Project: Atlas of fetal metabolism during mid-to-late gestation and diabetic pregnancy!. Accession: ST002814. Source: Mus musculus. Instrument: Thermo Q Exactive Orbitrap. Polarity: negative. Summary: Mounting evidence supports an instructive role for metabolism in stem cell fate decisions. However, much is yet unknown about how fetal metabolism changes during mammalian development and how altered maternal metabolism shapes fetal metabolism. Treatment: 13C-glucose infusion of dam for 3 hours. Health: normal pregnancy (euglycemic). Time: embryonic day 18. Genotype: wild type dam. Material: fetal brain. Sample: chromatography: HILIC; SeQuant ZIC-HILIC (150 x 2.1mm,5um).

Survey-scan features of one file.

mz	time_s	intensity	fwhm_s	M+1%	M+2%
704.195	469	8.5e4	14	-	-
146.020	469	8.4e4	27	-	-
305.934	469	7.8e4	24	-	-
166.016	469	7.6e4	27	-	-
151.011	469	5.3e4	27	-	-
185.055	469	3.9e4	18	-	-
91.038	469	3.6e4	36	-	-
302.053	469	3.5e4	39	-	-
147.071	469	3.1e4	15	-	-
361.100	472	2.0e5	18	33	-
105.064	472	1.9e5	21	-	-
148.098	472	1.3e5	18	-	-
149.048	472	9.8e4	21	-	-
146.067	472	9.5e4	21	-	-
170.033	472	8.0e4	24	-	-
363.106	472	7.8e4	17	-	-
204.050	472	7.0e4	11	-	-
247.092	472	7.0e4	24	-	-
167.033	472	6.9e4	14	-	-
182.970	472	6.8e4	161	-	-
140.010	472	6.7e4	20	-	-
454.124	472	5.0e4	18	-	-
215.044	472	4.9e4	20	-	-
84.044	472	4.4e4	15	-	-
322.067	472	4.4e4	11	-	-
303.031	472	4.0e4	17	-	-
154.025	475	1.9e5	21	-	-
174.023	475	1.9e5	12	-	-
168.026	475	1.7e5	27	-	-
98.972	475	1.4e5	24	-	-
548.188	475	1.2e5	12	-	-
226.047	475	1.1e5	21	-	-
245.055	475	1.0e5	18	-	-
478.169	475	8.9e4	12	-	-
544.165	475	8.8e4	12	-	-
180.950	475	8.0e4	18	-	-
213.964	475	7.3e4	14	-	-
169.029	475	7.3e4	30	-	-
659.227	475	6.9e4	12	-	-
295.104	475	6.8e4	12	-	-
512.175	475	6.2e4	12	-	-
423.028	475	6.1e4	27	-	-
477.165	475	5.7e4	15	-	-
580.177	475	5.3e4	12	-	-
243.074	475	3.5e4	12	-	-
135.043	475	3.1e4	45	-	-
145.996	478	1.8e5	18	-	-
96.978	478	1.7e5	18	-	-
244.045	478	1.5e5	21	-	-
244.098	478	1.5e5	21	-	-
146.027	478	1.4e5	12	-	-
294.050	478	1.0e5	15	-	-
250.092	478	9.1e4	18	-	-
661.234	478	7.7e4	12	68	-
96.958	478	7.5e4	27	-	-
242.078	478	7.4e4	21	-	-
660.230	478	5.7e4	15	-	-
695.240	478	5.1e4	12	-	-
299.054	478	4.2e4	15	-	-
349.118	478	4.1e4	21	-	-
209.068	478	4.0e4	12	-	-
374.084	478	3.8e4	15	-	-
110.023	478	2.8e4	70	-	-
343.089	481	1.5e5	24	-	-
96.993	481	1.2e5	12	-	-
71.012	481	1.2e5	25	-	-
244.158	481	1.1e5	21	-	-
267.071	481	7.1e4	30	-	-
96.979	481	6.6e4	18	-	-
217.081	481	3.5e4	18	-	-
315.094	484	2.1e5	21	-	-
174.060	484	1.9e5	18	-	-
174.058	484	1.5e5	21	-	-
357.153	484	1.1e5	18	-	-
132.068	484	8.3e4	18	-	-
382.098	484	7.9e4	18	-	-
182.954	484	7.3e4	51	-	-
183.028	484	6.6e4	81	-	-
389.095	484	6.3e4	18	-	-
572.159	484	6.1e4	15	-	-
308.061	484	5.0e4	24	-	-
317.101	484	4.4e4	12	-	-
133.026	484	4.4e4	18	-	-
70.028	484	3.3e4	15	-	-
117.053	484	2.7e4	47	-	-
532.152	487	1.9e5	12	-	-
131.988	487	9.0e4	15	-	-
316.098	487	8.9e4	15	-	-
132.023	487	8.1e4	21	-	-
664.187	487	6.5e4	18	-	-
304.114	487	3.0e4	15	-	-
220.145	487	2.8e4	37	-	-
132.008	487	2.5e4	12	-	-
241.216	487	2.5e4	62	-	-
90.045	487	2.2e4	15	-	-
100.039	487	2.1e4	25	-	-
371.069	490	1.4e5	12	-	-
196.021	490	1.4e5	22	-	-
329.059	490	1.0e5	12	-	-
283.097	490	9.0e4	22	-	-
397.128	490	8.5e4	22	-	-
385.127	490	6.6e4	12	-	-
182.935	490	6.5e4	87	-	-
116.045	490	5.6e4	22	-	-
236.076	490	5.4e4	19	-	-
304.077	490	5.4e4	22	-	-
243.097	490	4.5e4	22	-	-
142.049	490	3.9e4	56	-	-
157.060	490	3.2e4	64	-	-
185.080	490	2.5e4	50	-	-
529.118	493	8.5e4	12	-	-
662.144	493	7.4e4	12	-	-
154.011	493	6.6e4	25	-	-
159.028	493	4.5e4	22	-	-
296.081	493	3.0e4	25	-	-
357.081	493	2.4e4	12	-	-
307.053	496	1.1e5	15	-	-
305.046	496	1.0e5	15	-	-
354.071	496	9.4e4	19	-	-
306.050	496	8.6e4	15	-	-
162.039	496	6.5e4	31	-	-
368.035	496	6.5e4	12	-	-
296.020	496	4.3e4	12	-	-
620.134	496	3.5e4	12	-	-
318.058	496	3.5e4	12	-	-
308.097	496	3.2e4	12	-	-
268.085	496	2.5e4	15	-	-
218.029	496	2.4e4	12	-	-
478.088	499	1.1e5	19	-	-
558.061	499	9.5e4	19	-	-
274.103	499	8.1e4	16	-	-
193.022	499	7.9e4	28	-	-
341.107	499	7.2e4	28	-	-
224.022	499	6.0e4	16	-	-
248.982	499	5.0e4	19	-	-
191.027	499	4.9e4	19	-	-
260.022	499	4.9e4	25	-	-
549.097	499	4.6e4	19	-	-
191.025	499	3.9e4	16	-	-
130.997	499	3.8e4	25	-	-
304.060	499	3.0e4	15	-	-
131.022	499	2.1e4	25	-	-
129.034	499	2.0e4	28	-	-
203.066	503	8.7e4	22	-	-
192.987	503	7.9e4	16	-	-
427.051	503	7.5e4	16	-	-
409.041	503	7.3e4	16	-	-
191.009	503	4.9e4	16	-	-
190.988	503	4.2e4	28	-	-
498.073	503	2.8e4	13	-	-
498.100	503	2.8e4	15	-	-
208.045	503	2.4e4	41	-	-
129.002	503	2.0e4	22	-	-
150.993	506	1.6e5	22	-	-
229.082	506	1.2e5	19	14	-
495.039	506	7.7e4	16	-	-
393.093	506	6.9e4	13	-	-
385.050	506	5.5e4	13	-	-
191.048	506	4.6e4	22	-	-
302.995	506	4.3e4	16	-	-
337.040	506	3.8e4	22	-	-
190.991	506	3.4e4	28	-	-
247.047	506	2.0e4	13	-	-
316.033	509	2.1e5	22	8	-
232.009	509	1.7e5	16	-	-
817.107	509	1.3e5	13	-	-
120.979	509	1.2e5	19	-	-
130.060	509	1.1e5	19	-	-
628.053	509	8.3e4	19	-	-
515.053	509	7.8e4	13	-	-
211.024	509	7.0e4	16	-	-
182.991	509	6.6e4	181	-	-
517.109	509	5.1e4	16	-	-
362.030	509	4.1e4	13	-	-
313.002	509	3.9e4	25	-	-
417.050	509	3.2e4	13	-	-
317.109	509	3.2e4	16	-	-
147.075	509	2.8e4	31	-	-
238.107	509	2.5e4	53	-	-
182.929	509	2.5e4	34	-	-
598.032	509	2.4e4	13	-	-
184.988	509	2.3e4	34	-	-
400.053	509	2.3e4	16	-	-
127.013	509	1.5e4	28	-	-
637.055	512	2.0e5	13	-	-
611.087	512	1.9e5	19	-	-
171.039	512	1.6e5	19	-	-
189.050	512	8.3e4	19	-	-
182.936	512	6.6e4	59	-	-
319.042	512	6.3e4	13	-	-
364.026	512	6.1e4	13	-	-
448.002	512	6.1e4	16	-	-
373.027	512	6.0e4	13	-	-
305.542	512	5.1e4	16	-	-
147.009	512	4.9e4	25	-	-
147.034	512	4.6e4	16	-	-
616.146	512	4.2e4	16	-	-
305.040	512	3.8e4	13	-	-
117.004	512	3.5e4	16	-	-
357.066	512	1.9e4	13	-	-
465.999	515	1.8e5	22	27	-
73.028	515	1.6e5	31	-	-
150.038	515	1.3e5	22	-	-
99.007	515	1.3e5	34	-	-
312.024	515	8.8e4	13	-	-
290.966	515	7.7e4	22	-	-
171.999	515	6.9e4	19	-	-
430.033	515	6.8e4	16	-	-
464.045	515	5.9e4	19	-	-
212.506	515	5.8e4	19	-	-
166.013	515	4.9e4	28	-	-
447.988	515	4.8e4	22	-	-
131.024	515	4.6e4	19	-	-
151.042	515	4.4e4	19	-	-
888.108	515	4.2e4	15	-	-
275.044	515	4.0e4	16	-	-
274.040	515	3.6e4	34	-	-
182.996	515	3.6e4	38	-	-
339.055	515	3.5e4	16	-	-
317.026	515	3.5e4	13	-	-
159.065	515	2.5e4	44	-	-
106.506	515	2.1e4	12	-	-
193.106	515	1.9e4	35	-	-
166.065	515	1.7e4	35	-	-
243.026	518	2.1e5	19	-	-
115.049	518	1.7e5	28	-	-
492.064	518	1.6e5	12	-	-
567.038	518	1.6e5	19	17	-
193.026	518	1.3e5	35	-	-
708.056	518	1.1e5	19	-	-
774.101	518	5.7e4	12	-	-
633.083	518	5.6e4	15	-	-
915.120	518	4.5e4	12	-	-
74.031	518	4.4e4	19	-	-
100.010	518	3.9e4	16	-	-
117.013	518	3.3e4	13	-	-
464.094	518	3.2e4	15	-	-
310.008	518	3.1e4	12	-	-
172.023	518	2.8e4	25	-	-
286.032	518	2.5e4	22	-	-
350.048	518	2.4e4	19	-	-
237.090	518	2.3e4	41	-	-
265.025	518	2.3e4	15	-	-
185.153	518	2.0e4	28	-	-
398.128	521	1.2e5	22	-	-
323.076	521	9.8e4	25	-	-
849.076	521	9.2e4	15	-	-
260.088	521	8.6e4	32	-	-
202.070	521	5.5e4	35	-	-
990.093	521	4.8e4	15	-	-
146.980	521	2.9e4	28	-	-
539.146	521	2.7e4	12	-	-
332.037	521	2.5e4	22	-	-
173.080	521	1.8e4	22	-	-
127.038	521	1.4e4	15	-	-
986.122	524	2.1e5	16	-	-
141.007	524	2.1e5	22	-	-
233.076	524	1.6e5	22	-	-
276.082	524	4.9e4	22	-	-
179.990	524	4.8e4	22	-	-
282.026	524	4.4e4	16	-	-
146.026	524	3.5e4	32	-	-
78.976	524	2.9e4	13	-	-
182.945	524	2.5e4	19	-	-
302.998	524	2.5e4	16	-	-
78.965	524	2.2e4	15	-	-
213.077	524	2.1e4	34	-	-
444.030	528	2.1e5	22	-	-
140.000	528	1.6e5	19	-	-
139.988	528	1.3e5	13	-	-
140.033	528	1.3e5	19	-	-
139.967	528	1.2e5	19	-	-
351.098	528	1.2e5	28	-	-
340.996	528	1.0e5	19	-	-
103.029	528	1.0e5	16	-	-
140.019	528	9.5e4	19	-	-
167.996	528	9.0e4	25	-	-
585.049	528	9.0e4	19	-	-
726.067	528	7.6e4	16	-	-
182.954	528	7.0e4	72	-	-
295.080	528	6.9e4	22	-	-
180.003	528	6.7e4	25	-	-
223.992	528	6.5e4	25	-	-
867.083	528	6.1e4	16	-	-
195.968	528	5.2e4	22	-	-
201.050	528	4.9e4	19	-	-
160.023	528	4.4e4	28	-	-
269.090	528	3.7e4	22	-	-
254.052	528	3.1e4	31	-	-
255.055	528	2.8e4	19	-	-
464.003	528	2.5e4	13	-	-
158.125	528	2.5e4	41	-	-
182.973	528	2.4e4	35	-	-
166.042	528	1.8e4	35	-	-
102.026	531	2.1e5	16	-	-
362.077	531	2.0e5	13	-	-
219.061	531	1.9e5	22	-	-
407.105	531	1.9e5	13	-	-
217.987	531	9.8e4	25	-	-
303.093	531	9.2e4	19	-	-
447.093	531	8.2e4	28	-	-
149.026	531	7.2e4	16	-	-
492.116	531	2.3e4	19	-	-
448.111	531	2.1e4	25	-	-
644.177	531	2.1e4	13	-	-
177.966	531	1.7e4	16	-	-
661.043	534	1.6e5	13	-	-
246.072	534	1.3e5	19	-	-
274.140	534	5.1e4	25	-	-
161.007	534	3.6e4	25	-	-
223.054	534	3.5e4	16	-	-
364.063	537	1.8e5	16	-	-
400.987	537	1.4e5	16	-	-
103.002	537	1.3e5	28	-	-
334.076	537	8.7e4	19	-	-
240.017	537	8.7e4	28	-	-
336.068	537	8.6e4	16	-	-
297.954	537	8.4e4	16	-	-
400.039	537	5.9e4	28	-	-
232.020	537	5.1e4	16	-	-
210.032	537	5.1e4	34	-	-
260.124	537	4.3e4	16	-	-
326.987	540	1.9e5	15	-	-
397.077	540	1.8e5	25	-	-
203.066	540	1.7e5	22	-	-
291.011	540	1.4e5	12	-	-
476.982	540	1.3e5	15	-	-
163.023	540	1.3e5	37	-	-
503.159	540	1.2e5	28	-	-
715.977	540	1.1e5	12	-	-
342.055	540	7.9e4	25	-	-
287.993	540	7.7e4	25	-	-
431.034	540	7.7e4	18	-	-
498.965	540	7.5e4	18	-	-
135.010	540	7.2e4	34	-	-
420.019	540	6.9e4	15	-	-
379.067	540	5.2e4	15	-	-
210.006	540	4.7e4	19	-	-
396.081	540	4.5e4	25	-	-
217.045	540	4.3e4	12	-	-
463.111	540	4.3e4	18	-	-
194.914	543	2.1e5	12	-	-
259.969	543	2.0e5	25	-	-
96.957	543	1.6e5	15	-	-
433.940	543	1.4e5	21	-	-
96.993	543	1.3e5	15	-	-
261.037	543	1.3e5	15	-	-
225.060	543	1.3e5	18	-	-
122.905	543	1.2e5	22	-	-
523.996	543	1.2e5	22	-	-
276.979	543	1.1e5	18	-	-
133.998	543	1.0e5	25	-	-
672.935	543	1.0e5	12	-	-
268.982	543	9.8e4	18	-	-
609.062	543	9.6e4	15	-	-
574.958	543	9.4e4	15	-	-
179.071	543	9.0e4	18	-	-
252.038	543	8.9e4	25	-	-
694.917	543	7.7e4	12	-	-
320.979	543	7.2e4	15	-	-
96.964	543	7.1e4	25	-	-
159.028	543	7.1e4	22	-	-
440.032	543	6.9e4	22	-	-
176.907	543	6.4e4	15	-	-
596.941	543	6.0e4	12	-	-
196.893	543	5.9e4	31	-	-
177.039	543	5.7e4	25	-	-
96.963	543	5.5e4	12	-	-
601.135	543	5.2e4	18	-	-
261.006	543	5.1e4	21	-	-
379.927	543	3.7e4	22	-	-
98.972	546	1.9e5	25	-	-
355.008	546	1.9e5	25	-	-
135.943	546	1.6e5	25	-	-
264.038	546	1.4e5	21	-	-
543.027	546	1.4e5	15	-	-
125.023	546	1.4e5	21	-	-
135.036	546	1.2e5	22	-	-
133.023	546	9.8e4	18	-	-
239.076	546	9.6e4	18	-	-
133.004	546	8.7e4	18	-	-
105.018	546	8.5e4	31	-	-
335.100	546	8.4e4	25	-	-
141.017	546	8.2e4	25	-	-
300.977	546	8.1e4	18	-	-
137.939	546	7.6e4	21	-	-
531.916	546	7.2e4	25	-	-
206.065	546	7.0e4	21	-	-
270.985	546	6.9e4	25	-	-
311.167	546	6.7e4	28	-	-
135.001	546	6.6e4	21	-	-
235.012	546	6.1e4	28	-	-
225.983	546	6.0e4	12	-	-
135.060	546	5.9e4	18	-	-
72.991	546	5.9e4	28	-	-
553.898	546	5.8e4	18	-	-
135.043	546	5.6e4	63	-	-
175.945	546	4.8e4	18	-	-
215.031	546	4.3e4	18	-	-
292.905	546	4.1e4	12	-	-
